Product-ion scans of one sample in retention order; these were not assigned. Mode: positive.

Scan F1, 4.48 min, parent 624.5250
323.2557 : 41,
324.2591 : 9,
393.9715 : 3,
455.9883 : 3,
477.9909 : 6,
540.0057 : 16,
558.0144 : 5,
622.0288 : 100

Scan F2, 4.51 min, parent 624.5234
323.2555 : 12,
393.9696 : 3,
413.9768 : 3,
415.9740 : 3,
455.9879 : 4,
477.9883 : 7,
540.0070 : 16,
558.0186 : 4,
622.0290 : 100

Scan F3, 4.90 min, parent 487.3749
142.9391 : 8,
161.0167 : 6,
171.1084 : 7,
176.9140 : 6,
184.0752 : 7,
187.1685 : 7,
197.0732 : 6,
203.1241 : 7,
213.1703 : 8,
252.2693 : 7,
271.2065 : 7,
469.3661 : 9,
485.3207 : 5,
485.3562 : 5,
485.4022 : 6,
487.3725 : 100

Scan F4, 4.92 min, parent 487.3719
87.0465 : 8,
159.1096 : 4,
163.1107 : 6,
172.0866 : 7,
197.0764 : 8,
199.1983 : 6,
264.8592 : 7,
343.2201 : 5,
424.3438 : 6,
469.3797 : 4,
484.3378 : 4,
485.3615 : 11,
487.3714 : 100

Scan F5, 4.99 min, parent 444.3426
95.0616 : 9,
106.9981 : 9,
121.0986 : 8,
123.1220 : 9,
135.1139 : 10,
149.0977 : 100,
161.1355 : 10,
165.0885 : 12,
166.0892 : 10,
175.0980 : 11,
175.1434 : 11,
176.9931 : 11,
179.0727 : 6,
187.1427 : 8,
243.1587 : 9,
425.3132 : 10,
434.3380 : 9

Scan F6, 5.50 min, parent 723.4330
96.0759 : 7,
106.0649 : 7,
144.1248 : 9,
166.1358 : 7,
179.1455 : 7,
184.0704 : 56,
185.0781 : 8,
275.1231 : 7,
299.1936 : 6,
373.1320 : 8,
373.2094 : 100,
373.2913 : 6,
374.2126 : 37,
383.1482 : 7,
483.3362 : 7,
590.3187 : 7,
618.3280 : 7,
721.4106 : 8

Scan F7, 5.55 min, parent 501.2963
109.1053 : 8,
115.0521 : 6,
135.1185 : 7,
143.0891 : 7,
149.1331 : 6,
181.0831 : 7,
189.0937 : 6,
195.8455 : 6,
197.0811 : 13,
211.1081 : 6,
231.1033 : 6,
269.2000 : 8,
299.1675 : 7,
322.2820 : 6,
373.2135 : 5,
484.3525 : 6,
499.3343 : 6,
501.2952 : 100

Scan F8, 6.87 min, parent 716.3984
119.0859 : 100,
120.0878 : 7,
133.0645 : 11,
134.0697 : 5,
153.0037 : 5,
171.0143 : 8,
171.0516 : 6,
181.1052 : 5,
184.0734 : 28,
203.0937 : 6,
237.0978 : 5,
251.1142 : 5,
253.1217 : 9,
285.1725 : 6,
303.1817 : 23,
304.1836 : 10,
305.1780 : 6,
351.1417 : 5

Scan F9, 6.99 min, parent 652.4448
114.0908 : 4,
173.1253 : 8,
178.1190 : 6,
188.1078 : 4,
218.1053 : 6,
218.1540 : 100,
219.1575 : 15,
264.2708 : 30,
265.2779 : 7,
282.2770 : 12,
296.2847 : 5,
435.3004 : 97,
436.1909 : 6,
436.3046 : 32,
437.3091 : 6,
486.3399 : 4,
650.4489 : 4,
650.6388 : 4

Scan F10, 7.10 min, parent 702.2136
167.0547 : 36,
184.0754 : 20,
223.0650 : 55,
225.0428 : 36,
281.0543 : 24,
285.0104 : 29,
299.0628 : 51,
300.0636 : 23,
303.0221 : 21,
341.0198 : 18,
355.0697 : 100,
356.0665 : 29,
357.0723 : 22,
358.0647 : 21,
359.0285 : 32,
371.0989 : 28,
373.0829 : 36,
429.0859 : 24

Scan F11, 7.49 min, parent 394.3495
132.9871 : 6,
134.0981 : 33,
135.0986 : 6,
145.1021 : 7,
322.2201 : 4,
323.2554 : 4,
392.2060 : 7,
392.3302 : 5,
394.3471 : 100

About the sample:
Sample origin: Mus musculus
Instrument: impact
Material: feces
Genotype: ApoE knockout
Title: ApoE-Knockout Mice Hypoxia Antibiotics
